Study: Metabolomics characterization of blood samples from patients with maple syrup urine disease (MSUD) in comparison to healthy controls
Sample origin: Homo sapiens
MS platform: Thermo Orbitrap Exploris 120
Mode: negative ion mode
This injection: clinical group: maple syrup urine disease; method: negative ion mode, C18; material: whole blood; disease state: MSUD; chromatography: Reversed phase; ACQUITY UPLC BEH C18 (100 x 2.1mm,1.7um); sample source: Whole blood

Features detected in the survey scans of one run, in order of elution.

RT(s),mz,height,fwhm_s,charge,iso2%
92,220.9602,4.7e5,24,-,-
92,126.9647,7.5e5,2,-,-
92,114.9341,1.2e5,2,-,-
92,397.9199,9.7e4,32,-,-
92,120.0316,4.3e5,7,-,-
92,238.9688,2.7e5,61,1,-
92,355.9094,1.1e5,29,-,-
92,342.8916,4.7e4,8,-,-
92,162.9312,2.1e5,16,-,-
92,160.9393,1.8e5,1,1,-
92,202.9874,1.7e5,14,1,-
92,356.9072,1.2e5,37,-,-
93,217.0031,4.7e5,12,-,-
93,178.9658,7.3e4,26,-,-
93,175.9526,6.3e4,26,-,-
93,413.9308,4.8e4,33,-,-
93,141.0169,7.0e5,5,-,-
93,130.9442,6.0e5,2,-,-
93,142.9250,4.4e5,4,-,-
93,118.9269,7.7e4,6,-,-
93,99.9257,5.3e4,27,-,-
93,203.9461,5.4e5,4,-,-
93,137.0356,5.4e4,1,-,-
94,80.9168,7.5e5,2,-,-
94,120.0316,4.5e5,4,-,-
94,267.0735,3.4e5,1,1,-
94,373.2093,1.9e5,2,1,-
94,715.8010,1.3e5,1,-,-
94,207.9424,1.1e5,8,-,-
94,138.0561,2.5e5,1,-,-
94,114.9341,1.1e5,16,-,-
94,281.9713,6.3e4,2,-,-
94,383.1143,4.6e4,1,-,-
94,89.0244,3.2e5,2,-,-
94,190.0540,1.1e5,1,-,-
95,201.0255,1.1e5,3,-,-
95,160.9319,1.1e5,2,-,-
95,235.9673,6.1e4,2,-,-
95,142.9249,5.0e5,2,1,-
95,165.0750,3.0e5,1,-,-
95,131.0714,2.8e5,2,1,-
95,190.0543,6.2e5,2,1,5
95,203.9461,6.1e5,2,-,-
95,165.0418,1.0e5,2,-,-
95,289.9796,4.8e4,2,-,-
96,187.0976,2.2e5,2,1,-
96,160.9319,8.5e4,3,-,-
96,418.1290,7.6e4,2,-,-
96,80.9168,7.7e5,4,-,-
96,178.0509,1.6e5,1,-,-
96,143.9156,9.5e4,5,-,-
96,179.0569,5.7e4,1,-,-
96,516.9935,5.4e4,2,1,-
96,147.0452,4.7e5,2,1,-
96,89.0244,3.5e5,2,-,-
96,341.0314,3.2e5,2,1,-
96,238.9128,3.1e5,11,-,-
96,340.0336,1.8e5,2,-,-
96,327.0160,1.5e5,2,-,-
96,160.9311,1.0e5,6,-,-
96,446.0890,8.9e4,1,-,-
96,246.0748,6.7e4,2,-,-
96,445.0917,5.0e4,1,-,-
96,254.0671,4.9e4,2,-,-
96,326.0182,4.5e4,3,-,-
97,172.9911,3.1e5,1,-,-
97,235.9794,1.6e5,3,-,-
97,617.7376,1.6e5,1,2,-
97,237.9164,7.4e4,15,-,-
97,342.0290,6.8e4,3,-,-
97,443.1246,6.7e4,2,-,-
97,435.6881,5.9e4,2,-,-
97,696.7711,4.9e4,1,-,-
97,158.0823,4.8e4,3,-,-
97,295.0282,3.1e5,2,-,-
97,186.1135,6.0e4,2,-,-
97,489.1787,4.9e4,5,2,-
97,208.0615,3.7e5,2,1,-
97,459.0503,2.6e5,1,1,-
97,178.0509,2.5e5,1,-,-
97,201.1133,1.0e5,3,-,-
97,199.0071,1.0e5,2,-,-
97,423.1522,6.8e4,2,-,-
97,215.0925,5.3e4,4,-,-
97,340.1166,4.7e4,2,-,-
97,211.0836,2.0e5,2,1,-
97,182.0459,9.6e4,2,-,-
97,941.0996,8.1e4,2,-,-
97,940.4315,7.2e4,2,-,-
97,172.0980,5.3e4,3,-,-
98,306.0156,1.1e5,3,-,-
98,211.0587,8.8e4,3,-,-
98,160.0438,6.6e4,2,-,-
98,245.1395,5.7e4,2,-,-
98,89.0244,3.7e5,2,-,-
98,228.9810,2.1e5,3,-,-
98,199.0976,6.5e4,8,-,-
98,277.9763,5.2e4,1,-,-
98,252.9285,4.7e4,8,-,-
98,603.3131,4.7e4,1,-,-
98,940.7657,9.5e4,2,-,-
98,305.0178,8.5e4,3,-,-
98,941.4343,5.5e4,2,-,-
98,689.3549,5.0e4,2,2,-
98,391.1512,2.6e5,1,1,-
98,363.0290,2.6e5,2,-,-
98,380.0422,1.4e5,3,1,-
98,379.0446,1.0e5,2,-,-
98,344.1827,7.8e4,2,-,-
98,285.0857,7.2e4,3,-,-
98,204.0797,7.2e4,1,-,-
98,484.7334,5.9e4,2,-,-
98,239.9127,5.5e4,8,-,-
98,491.0763,5.5e4,2,-,-
98,161.9432,4.6e4,5,-,-
99,188.9863,5.4e5,1,1,-
99,165.0557,1.5e5,2,-,-
99,595.0760,6.6e4,2,-,-
99,366.0267,5.7e4,3,-,-
99,118.9268,4.7e4,2,-,-
99,227.1401,4.6e4,3,-,-
99,151.0401,4.3e5,2,1,-
99,229.1558,1.8e5,2,-,-
99,217.0653,1.0e5,3,-,-
99,210.0772,9.4e4,2,-,-
99,184.0979,7.0e4,2,-,-
99,206.0822,5.5e4,3,-,-
99,202.1085,5.0e4,2,-,-
99,763.3693,4.9e4,1,-,-
99,171.1026,2.9e5,3,-,-
99,101.9338,2.8e5,6,-,-
99,204.0666,1.9e5,2,-,-
99,93.0345,1.0e5,3,-,-
99,215.1289,2.8e5,2,1,-
99,745.8976,8.5e4,2,2,-
99,384.1217,5.2e4,3,-,-
100,142.9249,6.3e5,5,-,-
100,261.1344,8.8e4,2,-,-
100,119.0349,7.5e4,1,-,-
100,389.1354,7.1e4,2,-,-
100,571.2646,5.8e4,1,-,-
100,162.0197,5.7e4,3,-,-
100,174.0561,5.1e4,2,-,-
100,101.9338,3.4e5,1,-,-
100,298.0867,7.0e4,2,-,-
100,173.9910,5.1e4,4,-,-
100,238.0721,3.9e5,2,1,-
100,89.0244,3.6e5,2,-,-
100,468.0543,9.3e4,2,-,-
100,137.0244,6.3e4,4,-,-
100,186.0560,5.4e4,2,-,-
100,413.2406,4.6e4,1,-,-
100,464.1521,4.6e4,4,-,-
101,105.0172,5.0e5,3,-,-
101,171.1027,4.9e5,1,-,-
101,610.1906,4.7e4,2,2,-
101,212.0023,7.1e5,2,1,4
101,80.9168,6.9e5,2,-,-
101,145.0870,3.4e5,1,-,-
101,127.0013,3.2e5,15,-,-
101,426.0070,2.6e5,3,1,-
101,357.0511,2.1e5,2,-,-
101,420.1811,9.4e4,2,-,-
101,181.0870,4.7e4,5,-,-
101,178.0509,3.2e5,1,-,-
101,240.0878,5.5e4,3,-,-
101,243.0445,4.9e4,2,-,-
101,439.1293,4.8e4,2,-,-
101,166.0510,2.0e5,4,-,-
101,285.1821,1.8e5,2,-,-
101,183.1027,1.7e5,6,-,-
101,225.1609,8.4e4,2,-,-
101,474.1916,8.0e4,2,-,-
101,233.0125,7.8e4,2,-,-
101,456.1544,6.6e4,4,-,-
101,457.1625,5.9e4,4,-,-
101,317.1144,5.6e4,5,-,-
101,329.1144,5.6e4,2,-,-
101,140.9305,5.2e4,17,-,-
101,246.0749,4.9e4,2,-,-
102,243.1714,1.8e5,2,-,-
102,462.1917,1.6e5,2,-,-
102,271.1664,9.1e4,2,-,-
102,235.9801,8.7e4,1,-,-
102,465.1599,7.8e4,4,-,-
102,248.9733,6.9e4,3,-,-
102,118.9269,6.0e4,13,-,-
102,146.0904,4.9e4,2,-,-
102,368.1480,4.7e4,3,-,-
102,105.0172,5.5e5,1,-,-
102,134.0611,1.8e5,2,-,-
102,157.9447,1.7e5,26,-,-
102,277.9763,1.0e5,2,-,-
102,175.0976,8.3e4,2,-,-
102,224.0618,5.3e5,4,2,-
102,162.9339,4.0e5,24,1,-
102,153.0194,3.2e5,2,-,-
102,458.1602,8.2e4,2,1,-
102,188.9515,7.4e4,3,-,-
102,518.2180,7.3e4,5,-,-
